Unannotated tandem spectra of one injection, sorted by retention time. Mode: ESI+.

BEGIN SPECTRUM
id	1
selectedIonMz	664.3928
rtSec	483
103.075|100,
147.102|37,
181.074|18,
207.085|18,
221.083|64,
239.095|64,
240.094|19,
251.114|17,
662.313|17,
664.392|31
END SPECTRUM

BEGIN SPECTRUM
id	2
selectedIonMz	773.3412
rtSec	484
133.083|3,
282.053|4,
283.051|7,
299.063|6,
300.063|8,
301.060|7,
302.057|5,
770.380|3,
771.400|3,
773.339|100
END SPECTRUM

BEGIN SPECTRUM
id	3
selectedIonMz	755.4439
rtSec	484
193.098|5,
196.115|5,
281.048|5,
300.064|7,
301.058|5,
525.379|7,
526.369|5,
611.362|8,
655.355|8,
755.445|100
END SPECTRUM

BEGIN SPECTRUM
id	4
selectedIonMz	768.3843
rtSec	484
103.076|15,
133.085|15,
147.101|11,
281.052|39,
282.053|9,
283.051|10,
299.062|100,
300.063|34,
301.058|24,
768.387|17
END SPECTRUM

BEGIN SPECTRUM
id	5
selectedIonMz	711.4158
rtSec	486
147.102|10,
299.066|15,
300.059|10,
301.062|19,
567.346|16,
568.342|11,
611.341|13,
612.336|12,
708.363|11,
711.418|100
END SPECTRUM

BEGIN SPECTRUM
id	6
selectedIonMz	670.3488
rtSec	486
103.073|43,
107.967|28,
111.123|33,
123.092|43,
132.990|46,
495.280|31,
573.341|31,
667.384|57,
668.400|32,
670.353|100
END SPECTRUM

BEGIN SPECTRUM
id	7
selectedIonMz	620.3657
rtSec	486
103.075|16,
239.094|25,
331.954|16,
393.970|33,
455.987|22,
475.993|23,
477.989|44,
540.007|100,
558.017|36,
618.287|15
END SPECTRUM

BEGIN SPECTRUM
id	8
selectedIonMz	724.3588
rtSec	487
103.077|7,
133.086|4,
281.051|42,
282.052|14,
283.047|9,
299.062|100,
300.063|20,
301.062|11,
323.094|5,
724.361|8
END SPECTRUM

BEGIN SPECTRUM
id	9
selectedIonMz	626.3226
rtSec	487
103.077|4,
172.095|4,
354.958|3,
394.969|4,
478.992|4,
541.004|9,
622.023|5,
623.031|60,
624.034|28,
626.325|100
END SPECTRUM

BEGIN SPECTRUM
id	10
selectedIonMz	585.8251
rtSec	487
103.077|100,
147.046|68,
147.105|63,
156.175|86,
173.099|62,
225.044|71,
268.991|39,
301.159|76,
311.088|42,
334.666|41
END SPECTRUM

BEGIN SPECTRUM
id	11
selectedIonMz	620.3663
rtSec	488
331.953|16,
351.960|17,
393.970|27,
413.976|22,
415.973|22,
455.987|23,
475.995|26,
477.990|40,
540.005|100,
558.016|31
END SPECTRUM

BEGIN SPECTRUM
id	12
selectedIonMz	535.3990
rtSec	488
106.064|7,
108.068|8,
123.092|100,
124.096|6,
149.073|8,
255.114|6,
271.154|19,
387.338|20,
413.318|12,
535.401|10
END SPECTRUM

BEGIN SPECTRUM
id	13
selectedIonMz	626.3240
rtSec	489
123.093|12,
167.082|10,
333.290|13,
359.275|10,
541.011|22,
559.020|21,
622.030|13,
623.031|100,
624.031|36,
626.326|65
END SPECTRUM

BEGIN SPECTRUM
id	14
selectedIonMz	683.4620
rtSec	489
123.092|86,
149.071|19,
271.156|48,
281.051|33,
299.061|100,
300.062|27,
301.061|21,
387.333|20,
413.315|18,
535.398|51
END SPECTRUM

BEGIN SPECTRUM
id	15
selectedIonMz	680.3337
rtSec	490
103.075|10,
123.093|12,
149.072|8,
281.052|50,
282.050|13,
283.050|12,
299.062|100,
300.061|35,
301.061|18,
680.329|8
END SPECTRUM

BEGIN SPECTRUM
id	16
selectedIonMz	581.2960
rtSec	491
103.077|4,
123.092|2,
128.068|2,
147.097|2,
167.117|4,
240.091|2,
241.093|2,
285.007|2,
387.333|2,
581.296|100
END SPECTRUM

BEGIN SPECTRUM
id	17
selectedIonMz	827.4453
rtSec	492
123.090|59,
149.072|60,
271.143|49,
297.129|29,
323.115|32,
327.207|32,
445.187|21,
475.271|100,
476.271|21,
501.248|30
END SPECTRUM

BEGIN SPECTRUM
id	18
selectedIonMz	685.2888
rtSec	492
123.092|94,
149.071|34,
271.154|41,
387.337|39,
413.319|24,
419.221|32,
535.404|58,
536.405|27,
561.384|26,
685.292|100
END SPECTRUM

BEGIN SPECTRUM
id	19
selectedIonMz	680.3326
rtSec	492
123.081|66,
124.085|23,
149.071|72,
271.145|100,
272.145|34,
323.117|21,
327.206|28,
328.209|19,
445.186|32,
501.249|27
END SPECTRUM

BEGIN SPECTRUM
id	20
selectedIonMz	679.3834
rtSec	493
123.081|100,
149.071|92,
271.144|96,
272.148|27,
297.125|36,
323.114|27,
327.206|41,
445.187|29,
501.254|21,
679.378|12
END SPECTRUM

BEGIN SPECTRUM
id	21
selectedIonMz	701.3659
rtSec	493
123.088|2,
149.072|3,
254.098|2,
349.189|6,
375.164|2,
446.189|2,
523.235|3,
681.378|2,
699.441|4,
701.365|100
END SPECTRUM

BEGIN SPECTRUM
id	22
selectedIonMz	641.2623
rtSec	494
281.049|4,
283.051|2,
284.046|2,
299.057|3,
300.065|3,
301.058|7,
302.063|3,
359.268|2,
499.348|2,
641.263|100
END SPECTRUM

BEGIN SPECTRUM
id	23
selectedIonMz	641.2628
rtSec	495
87.044|4,
103.080|6,
124.101|4,
167.077|3,
300.059|6,
301.056|7,
303.061|4,
319.173|4,
639.362|5,
641.262|100
END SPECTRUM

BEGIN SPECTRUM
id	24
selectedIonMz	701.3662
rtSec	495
108.085|6,
162.996|5,
172.096|14,
208.101|6,
230.161|5,
297.129|7,
359.267|6,
523.230|5,
699.443|29,
701.365|100
END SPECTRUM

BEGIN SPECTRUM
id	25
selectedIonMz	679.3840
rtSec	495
123.089|77,
149.070|100,
167.080|36,
271.145|86,
323.112|36,
385.319|36,
419.218|35,
445.186|53,
501.248|40,
535.396|38
END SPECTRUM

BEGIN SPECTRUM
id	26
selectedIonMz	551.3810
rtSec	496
103.073|19,
147.045|24,
297.120|15,
360.026|15,
384.070|15,
449.276|54,
450.287|18,
451.292|92,
452.294|40,
551.380|100
END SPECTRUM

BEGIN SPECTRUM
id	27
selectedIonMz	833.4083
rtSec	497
123.090|25,
258.840|7,
271.156|19,
297.129|12,
414.316|9,
419.217|14,
445.194|13,
684.458|8,
829.102|7,
833.408|100
END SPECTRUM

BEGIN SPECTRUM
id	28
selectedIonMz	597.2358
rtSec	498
93.071|3,
103.077|5,
149.073|5,
283.041|4,
285.030|3,
299.054|4,
301.062|6,
302.062|5,
515.386|4,
597.236|100
END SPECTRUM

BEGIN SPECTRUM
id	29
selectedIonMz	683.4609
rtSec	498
123.092|100,
149.072|26,
271.157|86,
297.134|24,
387.335|40,
414.321|18,
419.213|25,
535.404|37,
536.403|18,
553.299|19
END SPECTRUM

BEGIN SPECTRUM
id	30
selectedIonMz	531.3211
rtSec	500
95.085|7,
123.080|100,
124.084|23,
149.072|6,
175.051|7,
271.153|7,
297.122|42,
298.123|5,
419.195|7,
430.310|4
END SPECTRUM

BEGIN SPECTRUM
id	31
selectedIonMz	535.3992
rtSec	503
106.065|4,
108.068|11,
123.092|100,
124.095|11,
149.072|5,
172.098|4,
259.143|5,
387.334|25,
388.339|5,
413.321|4
END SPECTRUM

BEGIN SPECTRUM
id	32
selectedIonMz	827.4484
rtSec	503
123.091|93,
149.071|54,
271.145|70,
297.125|46,
323.115|20,
419.206|20,
445.189|40,
475.269|100,
476.274|38,
501.251|62
END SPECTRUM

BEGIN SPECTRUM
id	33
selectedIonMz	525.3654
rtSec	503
107.969|11,
147.049|8,
172.098|8,
381.291|17,
382.284|6,
425.277|100,
426.280|25,
429.304|6,
477.808|6,
525.367|46
END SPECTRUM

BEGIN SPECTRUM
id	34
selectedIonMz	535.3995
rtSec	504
106.065|16,
108.068|12,
123.092|100,
124.095|16,
149.071|12,
175.049|5,
271.154|11,
387.336|19,
388.343|4,
413.316|7
END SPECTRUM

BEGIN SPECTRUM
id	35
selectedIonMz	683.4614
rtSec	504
123.091|100,
149.071|53,
271.152|69,
272.150|15,
387.335|34,
388.342|12,
413.315|23,
419.218|11,
535.400|29,
536.405|12
END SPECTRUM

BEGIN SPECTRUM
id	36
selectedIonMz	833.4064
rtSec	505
123.091|9,
271.154|5,
297.138|8,
387.336|5,
419.217|7,
420.220|3,
445.199|4,
535.394|6,
536.406|4,
833.407|100
END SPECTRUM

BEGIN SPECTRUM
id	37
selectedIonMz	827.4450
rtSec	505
123.091|100,
149.071|65,
271.146|63,
297.129|26,
323.114|22,
445.188|36,
475.268|69,
476.271|19,
501.244|27,
535.400|17
END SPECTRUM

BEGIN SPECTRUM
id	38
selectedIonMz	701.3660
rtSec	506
172.098|1,
271.142|1,
349.188|12,
350.191|2,
375.166|2,
523.228|4,
599.355|2,
698.862|2,
699.447|5,
701.366|100
END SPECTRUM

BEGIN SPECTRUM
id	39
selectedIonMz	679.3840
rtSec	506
123.081|65,
149.071|59,
271.145|100,
272.147|21,
297.123|17,
323.113|17,
327.207|33,
328.210|10,
445.185|15,
501.247|13
END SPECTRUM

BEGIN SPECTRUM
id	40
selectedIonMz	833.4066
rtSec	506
123.092|30,
271.155|22,
297.134|9,
387.340|7,
419.219|7,
535.399|11,
536.402|6,
655.278|7,
831.521|8,
833.407|100
END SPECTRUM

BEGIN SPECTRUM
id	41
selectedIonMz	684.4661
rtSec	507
123.092|100,
124.095|24,
149.071|33,
271.155|61,
272.155|17,
297.134|28,
387.333|37,
413.314|29,
535.396|21,
536.401|18
END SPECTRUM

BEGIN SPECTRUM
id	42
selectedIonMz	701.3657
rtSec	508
87.046|13,
170.095|11,
172.098|100,
173.097|14,
553.302|50,
554.305|15,
555.311|9,
699.360|17,
699.854|9,
701.365|97
END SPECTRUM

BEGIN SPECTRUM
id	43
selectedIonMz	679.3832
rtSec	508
123.082|85,
149.072|64,
271.144|100,
272.146|23,
297.122|31,
323.116|29,
327.207|40,
445.187|19,
553.303|25,
676.350|24
END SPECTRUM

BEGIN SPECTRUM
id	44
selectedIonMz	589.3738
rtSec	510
123.081|100,
193.096|6,
292.124|5,
297.122|82,
298.123|26,
419.195|43,
420.198|7,
421.202|7,
475.253|14,
587.412|19
END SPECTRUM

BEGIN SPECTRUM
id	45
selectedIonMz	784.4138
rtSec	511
103.078|5,
123.091|6,
124.080|5,
222.156|4,
309.277|38,
445.194|9,
553.302|100,
554.306|35,
555.309|10,
780.385|4
END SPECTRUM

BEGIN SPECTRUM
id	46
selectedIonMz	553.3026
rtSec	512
375.170|4,
407.302|16,
408.310|6,
451.292|100,
452.295|28,
453.297|5,
551.381|67,
553.303|84
END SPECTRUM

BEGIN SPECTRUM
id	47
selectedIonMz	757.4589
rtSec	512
103.076|2,
133.078|2,
173.095|4,
184.888|2,
212.046|2,
259.114|2,
307.270|2,
345.150|2,
700.437|2,
757.461|100
END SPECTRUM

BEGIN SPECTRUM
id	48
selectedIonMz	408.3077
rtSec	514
107.084|20,
122.064|24,
150.086|18,
178.119|29,
213.134|16,
221.181|16,
250.178|100,
251.180|17,
254.118|20,
266.175|34
END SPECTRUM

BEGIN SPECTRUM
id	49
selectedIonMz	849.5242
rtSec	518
217.108|5,
337.127|3,
437.211|4,
705.448|8,
706.450|4,
732.415|3,
749.437|11,
750.438|5,
845.436|3,
849.525|100
END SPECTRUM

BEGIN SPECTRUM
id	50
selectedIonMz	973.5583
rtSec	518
103.076|6,
147.047|2,
155.078|2,
271.158|3,
608.080|2,
831.532|2,
969.450|5,
969.950|2,
970.452|2,
973.559|100
END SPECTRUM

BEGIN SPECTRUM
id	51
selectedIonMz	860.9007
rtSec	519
103.072|12,
123.092|13,
155.071|15,
297.123|15,
365.167|14,
411.313|12,
457.335|13,
477.362|12,
481.240|13,
860.901|100
END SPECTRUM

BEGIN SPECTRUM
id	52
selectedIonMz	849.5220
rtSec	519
103.076|13,
123.093|12,
147.046|10,
147.107|12,
155.072|12,
553.405|9,
693.820|12,
749.433|15,
846.955|11,
849.523|100
END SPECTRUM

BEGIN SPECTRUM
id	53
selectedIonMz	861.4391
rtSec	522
103.075|3,
221.178|2,
235.138|2,
365.173|2,
393.182|7,
394.177|3,
491.252|14,
492.251|2,
509.263|2,
861.441|100
END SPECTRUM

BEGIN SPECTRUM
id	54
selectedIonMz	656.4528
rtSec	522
111.051|11,
123.091|10,
167.085|14,
271.156|9,
362.321|9,
387.303|19,
583.364|53,
584.366|41,
585.370|17,
656.449|100
END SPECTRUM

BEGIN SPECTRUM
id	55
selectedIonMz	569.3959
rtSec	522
123.090|2,
149.075|2,
157.085|2,
172.095|3,
405.175|2,
409.317|3,
410.318|2,
453.309|15,
454.310|5,
569.393|100
END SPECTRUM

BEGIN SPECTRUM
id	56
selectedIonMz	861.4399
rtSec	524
103.077|10,
133.089|8,
147.101|8,
208.110|6,
219.083|7,
393.191|7,
451.262|7,
491.251|12,
539.305|7,
861.442|100
END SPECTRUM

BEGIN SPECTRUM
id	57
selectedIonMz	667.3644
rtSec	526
103.076|100,
123.094|29,
147.053|28,
147.104|50,
155.070|33,
167.062|26,
225.045|28,
281.054|33,
433.245|26,
539.304|31
END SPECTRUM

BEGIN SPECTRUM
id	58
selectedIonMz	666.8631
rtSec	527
103.076|73,
147.049|76,
147.105|100,
177.115|50,
195.110|71,
281.058|49,
360.018|49,
641.342|48,
649.307|54,
665.322|49
END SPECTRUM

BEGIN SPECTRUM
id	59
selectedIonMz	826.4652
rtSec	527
103.076|100,
123.091|73,
147.102|59,
207.033|35,
225.043|69,
271.156|50,
295.105|40,
387.337|68,
535.400|53,
826.471|61
END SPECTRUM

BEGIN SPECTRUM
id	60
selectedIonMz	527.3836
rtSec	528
184.891|3,
383.305|20,
384.303|4,
427.294|100,
428.299|32,
429.131|3,
429.300|8,
430.320|4,
525.366|14,
527.383|57
END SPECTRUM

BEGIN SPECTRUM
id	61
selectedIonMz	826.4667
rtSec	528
103.076|28,
123.092|100,
149.073|32,
271.156|47,
315.146|33,
387.338|44,
419.223|33,
535.405|52,
595.352|30,
683.464|34
END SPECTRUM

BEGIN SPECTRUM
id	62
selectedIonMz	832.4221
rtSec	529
103.074|63,
123.091|72,
147.053|25,
147.100|40,
177.111|22,
271.162|45,
445.196|23,
701.455|28,
830.594|25,
832.420|100
END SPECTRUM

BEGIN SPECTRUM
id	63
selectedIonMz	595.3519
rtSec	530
123.087|1,
124.081|1,
284.107|1,
329.165|1,
375.169|2,
377.174|1,
393.181|1,
414.317|1,
417.211|1,
595.352|100
END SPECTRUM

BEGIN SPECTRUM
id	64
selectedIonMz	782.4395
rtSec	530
103.076|100,
147.049|42,
147.102|48,
207.088|16,
225.045|90,
226.042|27,
237.080|34,
295.103|44,
313.115|24,
782.439|55
END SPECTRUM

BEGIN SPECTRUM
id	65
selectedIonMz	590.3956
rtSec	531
109.066|54,
123.082|100,
283.109|92,
284.116|20,
297.125|99,
298.128|25,
405.182|90,
406.183|23,
461.244|47,
517.302|20
END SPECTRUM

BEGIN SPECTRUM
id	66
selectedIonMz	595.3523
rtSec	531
123.081|1,
149.070|1,
375.170|2,
376.170|1,
417.215|1,
595.352|100
END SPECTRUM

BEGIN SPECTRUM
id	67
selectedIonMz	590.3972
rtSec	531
109.066|38,
123.082|86,
283.108|79,
284.111|16,
297.125|100,
298.127|13,
339.171|18,
405.182|69,
406.184|24,
461.245|40
END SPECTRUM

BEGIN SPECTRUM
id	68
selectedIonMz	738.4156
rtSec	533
103.077|100,
147.049|43,
147.104|46,
207.034|38,
225.045|99,
226.047|25,
237.081|43,
295.102|41,
735.419|20,
738.414|75
END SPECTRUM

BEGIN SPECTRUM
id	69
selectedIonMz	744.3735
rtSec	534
103.076|4,
123.094|3,
124.081|3,
163.065|3,
172.096|3,
227.046|3,
553.391|3,
617.794|3,
741.409|3,
744.371|100
END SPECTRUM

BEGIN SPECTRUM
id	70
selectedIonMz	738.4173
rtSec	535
103.075|100,
104.079|28,
147.050|38,
147.101|22,
177.116|21,
225.046|60,
226.047|21,
237.083|20,
735.411|37,
738.418|31
END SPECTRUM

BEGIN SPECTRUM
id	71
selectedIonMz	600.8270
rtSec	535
103.076|100,
147.047|31,
147.103|34,
149.046|47,
184.891|28,
195.051|27,
281.049|27,
299.062|40,
301.175|32,
555.191|38
END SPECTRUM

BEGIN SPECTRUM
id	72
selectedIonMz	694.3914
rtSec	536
103.076|91,
147.050|28,
147.104|46,
207.033|40,
207.090|25,
225.046|100,
237.081|34,
295.106|34,
553.406|28,
694.390|53
END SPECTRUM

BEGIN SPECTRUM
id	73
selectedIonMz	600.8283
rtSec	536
103.076|52,
147.105|50,
149.045|39,
149.072|63,
181.078|44,
207.033|33,
299.064|100,
407.227|34,
433.237|34,
599.215|36
END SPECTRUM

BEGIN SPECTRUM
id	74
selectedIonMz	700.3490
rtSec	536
103.076|4,
123.082|3,
124.094|2,
172.100|7,
254.102|3,
557.393|4,
601.371|5,
602.375|4,
697.391|3,
700.348|100
END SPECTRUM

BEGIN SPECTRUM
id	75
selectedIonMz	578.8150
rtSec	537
103.077|77,
147.104|40,
149.045|26,
167.088|29,
207.032|30,
299.063|44,
367.138|22,
413.318|40,
431.331|100,
432.331|62
END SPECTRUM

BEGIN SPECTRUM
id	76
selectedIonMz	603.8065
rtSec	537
103.075|23,
133.087|15,
149.048|10,
153.073|10,
160.094|11,
167.083|11,
189.098|12,
271.157|12,
327.211|10,
603.806|100
END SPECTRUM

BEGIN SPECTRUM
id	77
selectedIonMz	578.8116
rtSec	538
103.076|100,
147.101|51,
149.045|31,
167.058|24,
172.096|31,
431.329|83,
432.331|62,
481.163|32,
523.210|24,
555.193|51
END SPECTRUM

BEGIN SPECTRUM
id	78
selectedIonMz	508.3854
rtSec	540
81.071|5,
244.845|5,
319.308|5,
376.147|5,
435.299|26,
435.387|5,
436.300|12,
469.373|13,
491.252|5,
508.385|100
END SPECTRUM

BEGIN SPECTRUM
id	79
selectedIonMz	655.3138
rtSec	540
103.072|2,
123.082|2,
147.100|2,
219.080|2,
225.043|1,
227.042|1,
583.361|8,
584.366|2,
652.348|2,
655.314|100
END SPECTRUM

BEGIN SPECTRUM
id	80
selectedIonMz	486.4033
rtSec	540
123.090|16,
154.936|29,
172.099|100,
173.101|21,
194.078|25,
195.075|18,
228.088|15,
254.100|83,
256.109|16,
259.163|16
END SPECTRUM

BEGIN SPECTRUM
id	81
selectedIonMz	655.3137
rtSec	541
103.075|4,
123.090|4,
193.100|5,
219.076|3,
271.149|3,
309.272|3,
397.209|3,
515.208|3,
583.363|4,
655.313|100
END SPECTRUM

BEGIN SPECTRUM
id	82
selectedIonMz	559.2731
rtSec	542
103.074|5,
147.103|5,
149.045|5,
149.071|4,
184.887|4,
299.058|4,
363.195|8,
556.190|4,
557.380|6,
559.273|100
END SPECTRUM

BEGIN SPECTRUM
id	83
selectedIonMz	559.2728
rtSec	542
103.074|10,
149.043|9,
177.096|6,
191.135|6,
386.153|5,
435.126|6,
456.316|6,
555.198|7,
556.418|8,
559.271|100
END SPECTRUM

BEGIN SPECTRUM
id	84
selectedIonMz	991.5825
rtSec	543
103.075|4,
147.098|6,
193.062|4,
217.104|4,
291.231|5,
397.209|8,
401.182|5,
442.238|4,
987.620|6,
991.583|100
END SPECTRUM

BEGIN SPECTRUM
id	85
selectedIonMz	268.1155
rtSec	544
81.067|12,
87.044|19,
101.060|100,
112.102|13,
119.065|12,
167.061|12,
172.097|35,
174.111|12,
186.112|29,
187.123|21
END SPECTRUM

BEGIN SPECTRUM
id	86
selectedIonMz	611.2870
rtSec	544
103.079|2,
123.083|4,
185.085|3,
227.041|2,
323.111|2,
363.196|3,
381.285|2,
501.255|2,
609.375|2,
611.287|100
END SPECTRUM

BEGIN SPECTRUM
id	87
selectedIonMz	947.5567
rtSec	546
103.073|7,
147.103|4,
365.171|7,
397.211|4,
398.215|6,
399.226|4,
441.239|5,
573.326|5,
911.946|4,
947.557|100
END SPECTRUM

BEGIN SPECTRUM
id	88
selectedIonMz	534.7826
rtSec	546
103.076|100,
121.063|47,
149.046|82,
157.102|55,
158.964|43,
217.098|46,
299.062|72,
320.065|46,
421.201|53,
532.366|96
END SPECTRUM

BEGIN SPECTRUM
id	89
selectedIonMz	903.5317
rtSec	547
103.075|5,
124.081|3,
147.100|4,
389.210|3,
398.210|3,
398.234|4,
611.824|2,
817.440|3,
901.503|5,
903.531|100
END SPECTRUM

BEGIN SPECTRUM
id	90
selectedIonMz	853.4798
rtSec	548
103.076|6,
291.230|5,
359.211|9,
397.211|21,
423.160|24,
424.165|4,
453.309|21,
454.313|6,
485.341|5,
853.480|100
END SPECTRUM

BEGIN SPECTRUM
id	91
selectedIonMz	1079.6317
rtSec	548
103.082|7,
229.119|6,
247.205|6,
291.232|6,
397.209|9,
398.213|9,
537.794|6,
705.475|11,
1076.525|6,
1079.635|100
END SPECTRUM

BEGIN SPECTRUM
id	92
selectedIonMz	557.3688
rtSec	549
101.075|2,
103.075|2,
149.071|3,
219.077|3,
284.818|2,
411.337|2,
455.320|8,
456.325|5,
555.415|13,
557.369|100
END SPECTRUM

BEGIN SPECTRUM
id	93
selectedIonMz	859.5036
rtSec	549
103.076|4,
123.092|2,
212.156|2,
247.202|3,
271.150|2,
399.221|3,
471.238|2,
855.482|3,
856.490|2,
859.505|100
END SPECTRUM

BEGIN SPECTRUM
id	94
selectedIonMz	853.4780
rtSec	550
121.066|13,
177.112|14,
291.233|11,
359.205|16,
397.211|31,
398.215|14,
423.163|21,
453.309|28,
485.348|18,
853.476|100
END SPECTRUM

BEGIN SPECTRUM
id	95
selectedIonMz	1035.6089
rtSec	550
103.076|3,
133.085|3,
147.102|4,
193.100|3,
397.212|7,
398.213|7,
662.464|3,
663.466|3,
1034.033|2,
1035.608|100
END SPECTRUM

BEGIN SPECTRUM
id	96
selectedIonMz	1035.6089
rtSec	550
133.085|6,
177.112|2,
247.203|2,
292.233|2,
397.215|7,
398.216|2,
489.315|2,
662.448|2,
1015.624|2,
1035.608|100
END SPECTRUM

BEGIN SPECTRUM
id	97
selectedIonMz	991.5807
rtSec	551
103.076|3,
177.111|2,
274.223|2,
397.213|5,
398.213|6,
399.219|2,
442.232|3,
619.439|2,
988.643|3,
991.583|100
END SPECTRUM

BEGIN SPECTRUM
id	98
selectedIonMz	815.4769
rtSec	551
103.075|7,
123.093|3,
151.084|4,
195.109|3,
309.277|3,
387.336|3,
429.273|3,
583.336|3,
735.890|3,
815.477|100
END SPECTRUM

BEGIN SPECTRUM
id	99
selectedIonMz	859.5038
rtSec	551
259.169|34,
415.175|86,
416.179|25,
471.236|100,
527.296|62,
528.297|21,
581.234|18,
619.288|24,
675.351|23,
859.501|72
END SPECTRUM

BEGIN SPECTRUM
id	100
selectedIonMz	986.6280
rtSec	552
133.086|29,
177.113|28,
247.207|20,
291.231|48,
335.259|17,
397.211|100,
398.217|33,
441.235|19,
617.420|44,
986.630|25
END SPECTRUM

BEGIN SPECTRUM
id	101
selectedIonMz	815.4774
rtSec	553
103.075|18,
116.077|10,
147.099|7,
161.092|7,
173.100|9,
175.130|9,
231.133|8,
813.464|13,
813.971|10,
815.478|100
END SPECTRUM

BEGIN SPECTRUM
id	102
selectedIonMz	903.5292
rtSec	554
103.077|2,
133.086|3,
177.118|2,
397.208|3,
398.215|3,
399.210|2,
403.230|2,
530.370|2,
900.578|2,
903.531|100
END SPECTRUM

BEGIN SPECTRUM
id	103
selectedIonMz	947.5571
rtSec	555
89.062|2,
103.074|3,
133.084|3,
147.100|3,
247.204|2,
291.226|3,
292.235|2,
397.213|7,
398.212|5,
947.558|100
END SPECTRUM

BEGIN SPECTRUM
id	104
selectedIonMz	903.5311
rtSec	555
103.076|1,
133.086|3,
165.092|2,
178.117|2,
397.211|2,
398.214|3,
403.228|2,
529.370|2,
530.372|2,
903.531|100
END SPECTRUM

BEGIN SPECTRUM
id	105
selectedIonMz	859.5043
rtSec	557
165.092|2,
177.111|2,
247.211|2,
291.234|2,
359.207|2,
397.211|2,
398.212|3,
399.217|2,
486.349|2,
859.505|100
END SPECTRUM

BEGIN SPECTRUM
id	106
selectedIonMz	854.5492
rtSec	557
133.085|22,
165.091|29,
291.232|37,
359.205|56,
360.211|20,
397.212|100,
398.214|31,
441.237|17,
485.346|58,
486.348|18
END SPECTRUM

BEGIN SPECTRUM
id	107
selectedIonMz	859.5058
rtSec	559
133.083|1,
359.204|2,
360.207|1,
397.212|2,
398.214|2,
399.219|1,
485.341|1,
486.347|1,
507.324|1,
859.507|100
END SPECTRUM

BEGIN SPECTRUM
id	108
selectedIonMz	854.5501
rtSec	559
133.086|33,
165.091|25,
177.112|20,
247.206|20,
291.231|35,
359.206|65,
397.211|100,
398.214|24,
485.345|63,
486.347|22
END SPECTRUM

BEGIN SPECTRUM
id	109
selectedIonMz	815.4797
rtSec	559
291.235|1,
315.182|2,
397.208|1,
398.215|2,
399.218|1,
442.319|1,
443.321|1,
463.306|1,
637.340|2,
815.479|100
END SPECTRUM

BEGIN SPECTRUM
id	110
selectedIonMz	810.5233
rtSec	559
121.064|15,
133.086|21,
165.091|22,
247.207|13,
291.231|13,
315.181|100,
316.183|12,
397.211|65,
398.213|18,
441.320|47
END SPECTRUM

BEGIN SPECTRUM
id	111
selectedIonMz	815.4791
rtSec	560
165.093|1,
315.179|1,
316.183|1,
348.184|1,
397.209|1,
398.219|1,
399.214|1,
442.323|1,
637.345|1,
815.479|100
END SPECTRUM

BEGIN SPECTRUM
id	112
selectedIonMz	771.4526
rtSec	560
89.056|1,
103.077|1,
133.086|1,
165.087|1,
363.191|1,
406.187|1,
419.275|1,
539.318|1,
593.314|1,
771.453|100
END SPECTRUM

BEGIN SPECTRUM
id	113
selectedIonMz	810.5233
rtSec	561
121.064|14,
133.087|21,
165.091|22,
291.233|21,
315.179|100,
316.182|15,
397.212|77,
398.214|34,
441.320|60,
442.323|12
END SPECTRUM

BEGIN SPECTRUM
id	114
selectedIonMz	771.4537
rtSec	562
103.074|1,
147.105|1,
177.111|1,
271.153|1,
348.175|1,
393.172|1,
406.189|1,
419.277|1,
593.317|1,
771.453|100
END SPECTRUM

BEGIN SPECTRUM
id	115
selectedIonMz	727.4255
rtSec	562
103.074|9,
146.094|3,
147.100|5,
151.086|4,
177.117|2,
225.040|3,
299.059|3,
348.183|3,
355.075|3,
727.427|100
END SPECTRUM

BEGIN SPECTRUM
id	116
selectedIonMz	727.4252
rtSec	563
102.068|7,
103.075|26,
146.094|12,
147.100|9,
151.083|6,
173.100|8,
226.046|7,
495.268|5,
724.457|9,
727.427|100
END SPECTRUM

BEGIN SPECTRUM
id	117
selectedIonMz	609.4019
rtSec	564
103.077|10,
145.073|4,
172.096|5,
195.111|3,
325.079|3,
360.980|3,
363.202|3,
446.224|3,
451.257|3,
609.401|100
END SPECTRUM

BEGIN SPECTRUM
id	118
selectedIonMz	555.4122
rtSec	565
97.068|7,
219.178|8,
411.335|20,
453.306|9,
455.322|94,
456.325|25,
457.331|6,
553.300|7,
553.403|9,
555.412|100
END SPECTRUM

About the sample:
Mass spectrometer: maXis
Method: C18 reversed phase, positive mode, LC-MS/MS, maXis Impact
Run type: blank
Project: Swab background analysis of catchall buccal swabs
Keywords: Swab background
Repository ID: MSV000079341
